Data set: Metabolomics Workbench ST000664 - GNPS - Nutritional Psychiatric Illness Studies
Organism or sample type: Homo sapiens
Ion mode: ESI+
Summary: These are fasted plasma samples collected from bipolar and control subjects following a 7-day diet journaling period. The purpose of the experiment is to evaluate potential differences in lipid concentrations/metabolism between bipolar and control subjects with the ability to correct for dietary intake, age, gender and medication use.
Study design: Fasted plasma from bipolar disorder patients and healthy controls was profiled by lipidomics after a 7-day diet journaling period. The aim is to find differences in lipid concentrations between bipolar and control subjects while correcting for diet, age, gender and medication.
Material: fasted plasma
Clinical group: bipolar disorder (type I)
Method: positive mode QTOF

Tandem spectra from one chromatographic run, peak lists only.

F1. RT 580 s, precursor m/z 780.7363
strong (>30%): 597.4816 745.6229 780.7355
medium (5-30%): 100.1135 184.0737 222.0521 239.0455 475.3253 475.3425 493.3393 575.4979 720.5830 720.6097 721.4555 721.4813 727.6074 733.5884 763.6363
weak (<5%): 146.9807 221.0527 238.0407 763.6852

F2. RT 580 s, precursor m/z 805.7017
strong (>30%): 805.6955
medium (5-30%): 59.0634
weak (<5%): 139.1268 184.0729 523.5236 688.6779 723.6159 743.4348 745.4777 745.5065 745.5472 745.5759 747.6112 787.7598 788.7357

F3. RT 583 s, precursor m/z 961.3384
strong (>30%): 961.3321
medium (5-30%): 59.0635 649.5187 650.5224 943.8013
weak (<5%): 339.2941 431.2963 467.3525 517.3456 597.4738 597.7585 615.5076 625.5250 645.4590 649.4812 649.5506 650.5007 818.5861 857.1133 926.7725 943.7240 944.7778

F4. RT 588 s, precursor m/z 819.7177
strong (>30%): 819.7064
medium (5-30%): 59.0632 761.5786
weak (<5%): 184.0714 185.0777 195.0361 520.4625 521.4495 522.4548 523.4584 548.4715 573.4922 574.4838 577.5189 602.5018 602.5220 603.5156 604.5175 717.4882 761.6172 785.5743 802.7180

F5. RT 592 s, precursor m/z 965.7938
strong (>30%): 429.3733 965.7878
medium (5-30%): 430.3831 445.3658 771.6583
weak (<5%): 59.0642 165.0931 289.2879 417.3722 427.3551 429.1523 429.4108 446.3771 487.4270 488.4378 503.4237 771.6290 874.6977 897.6880 948.8625

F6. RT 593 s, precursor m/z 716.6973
strong (>30%): 716.6996
medium (5-30%): 59.0626 369.3372
weak (<5%): 107.9672 356.9921 375.0056 446.2079 509.4631 656.8840 699.4637 699.5757

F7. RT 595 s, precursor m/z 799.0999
strong (>30%): 217.0180 411.0457 605.0746
medium (5-30%): 799.1046
weak (<5%): 393.0347 495.4440 547.4626 575.5055 587.0685 781.0807

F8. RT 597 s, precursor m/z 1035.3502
strong (>30%): 950.7288 1035.3544
medium (5-30%): 59.0628 975.7171
weak (<5%): 59.0729 195.0343 873.6868 874.7300 900.6742 949.6964 949.7380 949.7706 975.6305 975.6800 976.6909 976.7227 976.7549

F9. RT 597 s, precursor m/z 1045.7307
strong (>30%): 195.0359 1045.7391
medium (5-30%): 116.9678 851.6977 899.6795 900.7165
weak (<5%): 134.9808 809.5593 850.6978 850.7317 862.7941 873.6617 887.6820 895.7718 899.7190 901.7398 902.6851 923.6982 924.6958 925.7304 955.8130 985.7185

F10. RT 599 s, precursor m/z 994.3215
strong (>30%): 994.3294
medium (5-30%): 207.0339 221.0852 281.0513 295.1017 369.1187 647.5093 649.5200 673.5162 697.5168 849.6915 976.7279
weak (<5%): 215.1776 225.0444 341.0304 355.0663 411.0504 649.4888 800.0836 849.7128 873.7008 977.7780

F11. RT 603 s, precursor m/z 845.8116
strong (>30%): 547.4700 548.4731 550.4891 572.4728 574.4894 599.5012 600.5048 828.7125
medium (5-30%): 545.4532 546.4570 549.4858 571.4684 573.4863 575.5014 576.5040 601.5157 602.5197 810.6996
weak (<5%): 261.2209 263.2375 604.5345 843.0221

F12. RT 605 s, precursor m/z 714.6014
strong (>30%): 369.3518 714.6053
medium (5-30%): 367.3335 385.3465
weak (<5%): 135.1173 147.1182 149.1317 159.1189 161.1341 175.1499 199.1499 203.1784 215.1749 217.1922 229.1903 233.2288 243.2076 257.2262 287.2759 313.2881 368.3491 512.4310

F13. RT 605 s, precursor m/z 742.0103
strong (>30%): 742.0025
medium (5-30%): 577.8519 659.9243 706.6771
weak (<5%): 341.3012 342.3157 369.3433 439.4082 440.4163 468.3806 495.4449 496.4533 705.6747

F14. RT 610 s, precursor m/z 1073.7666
strong (>30%): 195.0357 1073.7655
weak (<5%): 116.9676 601.5151 649.5112 879.6907 952.7236

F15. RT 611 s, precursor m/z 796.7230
strong (>30%): 796.7243
medium (5-30%): 496.4408 497.4468 522.4605 523.4649 524.4679 525.4780 550.4870 551.4924 579.5228
weak (<5%): 184.0743 495.4350 501.4643 509.4685 521.4533 537.4827 539.4885 549.4876 552.5073 553.5109 577.5161 578.5168

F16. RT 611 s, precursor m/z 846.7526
strong (>30%): 547.4677 549.4831 573.4828 575.4982 601.5137 829.7211 846.7462
medium (5-30%): 263.2372 603.5289 811.7122 844.0276
weak (<5%): 211.2059 237.2218 245.2264 265.2525 285.2425 311.2578 313.2737 319.2629 337.2735 339.2888 577.5133

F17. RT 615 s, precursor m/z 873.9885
strong (>30%): 573.4847 574.4872 575.4982 576.5017 578.5179 599.4991 600.5024 601.5169 602.5178 856.7402
medium (5-30%): 263.2369 313.2735 577.5154 838.7328 870.9629
weak (<5%): 239.2369 245.2268 261.2216 264.2407 337.2735 338.2764 604.5341

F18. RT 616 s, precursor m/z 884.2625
strong (>30%): 573.4811 574.4879 575.4980 576.5007 578.5162 579.8201 580.8272 581.8325 587.5036 589.5201 599.4997 600.5015 601.5145 602.5172 611.8783 612.8793 856.7387 866.8265
medium (5-30%): 563.5045 577.5082 867.7453 873.7596

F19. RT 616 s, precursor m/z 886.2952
strong (>30%): 581.8340 613.8895 886.2917
medium (5-30%): 580.8277 582.8355 867.8252
weak (<5%): 264.2671 265.2700 563.5010 564.5058 586.5818 587.5962 588.5040 589.5143 590.5331 598.4832 612.8866 614.8770 614.8990 868.7293 868.7750 868.8339

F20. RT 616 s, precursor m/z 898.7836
strong (>30%): 599.4981 601.5131 603.5278 881.7515 898.7769
medium (5-30%): 263.2368 337.2729 339.2888 863.7437 895.8942
weak (<5%): 245.2259 261.2213 265.2523 319.2629 525.4639 543.4728 575.4995 597.5792 603.1230 617.5101 625.5123 627.5297

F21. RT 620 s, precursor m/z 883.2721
strong (>30%): 883.2693
medium (5-30%): 544.4869 578.8176 579.8213 580.8218 581.8338 599.5047 600.4952 600.5266 601.5218 605.5464 610.8776 611.8787 626.5155
weak (<5%): 261.2217 577.8018 599.4871 602.5325 604.5367 864.7481 865.7416 879.9086

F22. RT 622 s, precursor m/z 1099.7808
strong (>30%): 195.0357 905.7476 1099.7822
medium (5-30%): 853.7192 904.7410
weak (<5%): 116.9694 134.9781 269.0005 849.7695 853.7690 854.7364 903.7348 905.8532 929.7243 929.7706 1040.8494 1046.7607

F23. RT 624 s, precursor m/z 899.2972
strong (>30%): 577.5169 578.5193 599.4992 600.5020 601.5156 625.5140 882.7543
medium (5-30%): 203.1773 269.2275 287.2371 313.2728 339.2891 575.4990 602.5190 603.5314 604.5361 626.5170 881.7521
weak (<5%): 551.4935 576.5076 597.4823 880.8397

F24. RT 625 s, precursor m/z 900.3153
strong (>30%): 578.5173 601.5146 603.5305
medium (5-30%): 577.5150 579.5203 599.5003 600.5035 602.5200 604.5380 626.5191 882.7551 883.7645 900.3076
weak (<5%): 265.2530 287.2365 313.2742 339.2879 575.5047 576.5031 605.5370 625.5139 627.5235

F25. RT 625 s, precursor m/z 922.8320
strong (>30%): 577.5165
medium (5-30%): 311.2358 603.5302 623.5021 649.5161 905.7514
weak (<5%): 239.2355 265.2519 293.2274 313.2740 339.2898 575.5009 601.5139 621.4860 625.5157 919.8010

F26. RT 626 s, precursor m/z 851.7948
strong (>30%): 551.4926 552.4981 553.5068 554.5104 576.5059 577.5080 578.5119
medium (5-30%): 549.4850 550.4885 575.4998 579.5236 580.5270 605.5407 606.5391 834.7493
weak (<5%): 313.2736 603.5391 604.5335 849.0573

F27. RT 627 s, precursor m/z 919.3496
strong (>30%): 613.8895 614.8929 919.3513
medium (5-30%): 612.8862 615.8994
weak (<5%): 611.9031 916.3873

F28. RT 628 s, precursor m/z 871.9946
strong (>30%): 575.4991 599.5059
medium (5-30%): 571.4543 572.4783 572.5682 572.5903 573.4766 573.4962 574.4859 574.5141 574.5791 576.5048 577.5210 597.4658 598.4848 598.5082 600.4917 600.5175 601.5165 854.7349 854.8194 855.7375

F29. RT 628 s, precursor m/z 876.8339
strong (>30%): 575.5020 576.5049 577.5087 578.5200 579.5226 601.5174 602.5202 603.5236 859.7639
medium (5-30%): 604.5370 605.5390 841.7532 873.9689
weak (<5%): 239.2367 263.2368 264.2404 265.2507 266.2551 313.2730 314.2766 339.2881 340.2924

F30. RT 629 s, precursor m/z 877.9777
strong (>30%): 576.5048 577.5091 578.5147 579.5231 580.5264 602.5207 603.5236 604.5272
medium (5-30%): 575.5005 601.5164 605.5397 606.5413 860.7651
weak (<5%): 263.2368 264.2411 265.2475 266.2563 314.2757 339.2879 340.2935 842.7556 874.9688

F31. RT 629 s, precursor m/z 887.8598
strong (>30%): 869.8428
medium (5-30%): 262.2523 264.2678 587.4999 588.5062 589.5155 590.5192 592.5327 599.5031 600.5093 601.5161 602.5178 605.6001 613.6069 631.6227 870.7534 879.7419
weak (<5%): 265.2715 587.5931 604.5346 607.6141 612.6054

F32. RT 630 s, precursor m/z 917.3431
strong (>30%): 612.8813 613.8882 917.3387
medium (5-30%): 611.8768 614.8937
weak (<5%): 610.8972 615.8950 914.3884

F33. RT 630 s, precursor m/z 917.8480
strong (>30%): 612.8838 613.8889
medium (5-30%): 611.8780 614.8944
weak (<5%): 59.0630 615.8962 915.3915

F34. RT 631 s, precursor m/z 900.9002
strong (>30%): 599.5002 601.5138 603.5288 883.7682
medium (5-30%): 263.2368 265.2526 339.2890 575.5012 577.5165 603.1234 605.5428 627.5319 865.7593 897.9035
weak (<5%): 245.2266 247.2421 319.2633 337.2736 527.4795 602.5485 602.9136 629.5489

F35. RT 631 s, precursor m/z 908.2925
strong (>30%): 905.7510 908.2835
medium (5-30%): 601.5129 602.5306 603.8222 604.8260 605.8389 606.8375 607.8509 608.8505 609.8553 610.8727 625.5002 627.5189
weak (<5%): 603.5253 605.5553 611.8779 623.5110 624.4932 625.5348 889.8718 890.8636

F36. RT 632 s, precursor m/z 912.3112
strong (>30%): 912.3098
medium (5-30%): 607.8511 608.8565 609.8643 610.8702 611.8772 612.8834 894.8558
weak (<5%): 264.2682 591.5338 606.8394 613.5092 613.8868 614.6187 615.5292 625.5181 630.6133 895.7668 909.3412

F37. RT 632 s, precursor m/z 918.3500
strong (>30%): 613.8876 918.3442
medium (5-30%): 612.8837 614.8957
weak (<5%): 611.8896 615.8974 915.3877

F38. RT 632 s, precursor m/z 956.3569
strong (>30%): 956.3531
medium (5-30%): 59.0625
weak (<5%): 100.1140 673.5203 762.5998

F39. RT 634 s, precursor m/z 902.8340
strong (>30%): 601.5140 602.5207 603.5255 604.5361 605.5393 885.7799
medium (5-30%): 578.5212 579.5243 600.5048 629.5386
weak (<5%): 263.2355 265.2512 339.2888 340.2923 577.5145 599.5024 606.5521 607.5529 628.5358 867.7709 884.8691 899.9058

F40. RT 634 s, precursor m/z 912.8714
strong (>30%): 632.6300 894.8560
medium (5-30%): 264.2669 544.5073 591.5310 599.5049 608.8585 609.8670 610.8682 611.8752 613.5143 614.6222 615.5319 625.5142 630.6137 895.7729
weak (<5%): 262.2536 601.5173 603.5276 612.6059 612.8809 628.6045

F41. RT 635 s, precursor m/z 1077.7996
strong (>30%): 195.0349 883.7603 1077.7985
medium (5-30%): 882.7565
weak (<5%): 116.9678 134.9768 184.0728 217.0181 850.7915 877.8011 881.7524 1000.8027 1074.3149

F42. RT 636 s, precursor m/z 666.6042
strong (>30%): 369.3515 370.3533 371.3571 666.6082
medium (5-30%): 368.3385
weak (<5%): 135.1167 147.1209 148.1199 149.1309 161.1334 162.1342 175.1470 203.1783 215.1810 216.1870 234.2285 243.2152 244.2126 260.2438 274.2618 288.2730 367.3346

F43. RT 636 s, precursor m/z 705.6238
strong (>30%): 369.3526 705.6196
medium (5-30%): 59.0620 135.1163 161.1294 175.1472 184.0732 207.2066 217.1965 243.2153 247.2514 257.2222 259.2449 287.2764
weak (<5%): 133.0994 205.1947 215.1796 229.1941 243.2267 247.2315 261.2717 273.2457

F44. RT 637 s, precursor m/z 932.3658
strong (>30%): 932.3619
medium (5-30%): 100.1117 611.8740 612.8719 627.5314 627.8792 627.9072 628.9052 648.4960 914.8608 914.8873 915.8850
weak (<5%): 577.5032 613.8767 629.9145 629.9399 632.6328 647.4921 649.4918 649.5175 929.8141

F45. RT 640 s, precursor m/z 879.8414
strong (>30%): 578.5202 579.5234 580.5261 604.5353 605.5389 606.5425
medium (5-30%): 577.5156 603.5295 862.7796
weak (<5%): 265.2516 266.2562 576.5065 581.5380 582.5437 876.9792

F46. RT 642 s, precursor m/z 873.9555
strong (>30%): 574.5876 575.5029 576.5059 600.5028
medium (5-30%): 184.0721 573.4805 574.4884 576.6031 577.5145 578.5181 578.5408 599.5009 600.6116 601.5183 602.5200 815.6899 856.7304 856.7572 856.7894 856.8487 857.7418 870.9601

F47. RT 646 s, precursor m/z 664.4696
strong (>30%): 369.3505
medium (5-30%): 608.3835 629.5300 647.5361
weak (<5%): 97.1046 124.9716 135.1161 161.1395 175.1441 219.2052 233.2225 287.2713 367.3297 552.3109 608.4051 647.5685

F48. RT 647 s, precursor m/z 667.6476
strong (>30%): 369.3508 370.3545
weak (<5%): 135.1171 147.1170 148.1201 149.1329 161.1328 162.1361 175.1482 189.1637 203.1796 215.1798 233.2267 243.2109 244.2146 257.2267 258.2300 259.2419 260.2446 287.2731 288.2759 369.1723

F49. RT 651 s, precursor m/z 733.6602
strong (>30%): 59.0639 733.6559
medium (5-30%): 184.0746 369.3507 370.3549
weak (<5%): 243.2158 409.3889 410.4032 673.5744 731.2670

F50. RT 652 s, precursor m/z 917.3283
strong (>30%): 612.8837 613.8881 917.3390
medium (5-30%): 59.0636 601.5166 603.5308 604.5383 611.8774 617.5477 618.5544 619.5598 898.8834
weak (<5%): 264.2711 575.4982 576.5116 602.5290 614.6226 620.5593 634.6353 643.5642 899.8801 899.9075

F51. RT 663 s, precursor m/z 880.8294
strong (>30%): 579.5316 607.5630 880.8262
weak (<5%): 267.2673

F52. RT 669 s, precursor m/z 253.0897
strong (>30%): 59.0635 116.9686 195.0365
medium (5-30%): 134.9796 253.0888
weak (<5%): 88.9369 114.9519 152.9894 193.0018

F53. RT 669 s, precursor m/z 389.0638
strong (>30%): 195.0359
medium (5-30%): 116.9683 371.0525 389.0647
weak (<5%): 134.9784 152.9894 329.0063

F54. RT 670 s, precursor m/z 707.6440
strong (>30%): 59.0637 707.6417
medium (5-30%): 195.0320 369.3548
weak (<5%): 59.0864 161.1316 259.2546

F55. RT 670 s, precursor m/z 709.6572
strong (>30%): 59.0615 709.6519
medium (5-30%): 195.0408 369.3569
weak (<5%): 177.1136 383.3585

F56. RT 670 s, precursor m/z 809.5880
strong (>30%): 809.5818
medium (5-30%): 184.0714 369.3544 626.5927 749.5528 749.5755 750.5021
weak (<5%): 237.2247 319.1969 321.2125 339.2216 381.2285 535.4717 537.4772 550.4948 564.4982 566.5322 604.5273 626.5281 750.5268 750.5568 750.5895

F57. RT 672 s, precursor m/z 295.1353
strong (>30%): 116.9679 195.0360 237.0829
medium (5-30%): 134.9785
weak (<5%): 59.0630 114.9525 152.9883 295.1349

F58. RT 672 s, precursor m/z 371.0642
strong (>30%): 116.9673 195.0358
medium (5-30%): 59.0621 134.9797 135.1159 136.1197 148.1214 152.9892 161.1290 162.1352 163.1436 177.1406 191.1774 216.1740 234.2314 244.2100 268.2598 268.9549 295.0044 310.9909 329.0087 353.0464

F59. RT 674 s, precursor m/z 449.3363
strong (>30%): 59.0633 449.3323
medium (5-30%): 195.0353
weak (<5%): 116.9712 197.0464 227.0331 237.0924 238.9999 253.0938 255.0972 255.1322 302.0585 344.8718 359.1997 389.0434 391.2555

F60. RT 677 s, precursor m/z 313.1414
strong (>30%): 91.0547 149.0235 313.1413
medium (5-30%): 59.0623 121.0320 205.0880
weak (<5%): 65.0405 105.0308 134.1038 135.1174 165.1249 211.0256 217.0298 222.1159 226.9896 239.0634 269.0189 269.0326 295.2161 295.2246 296.0911 296.1826
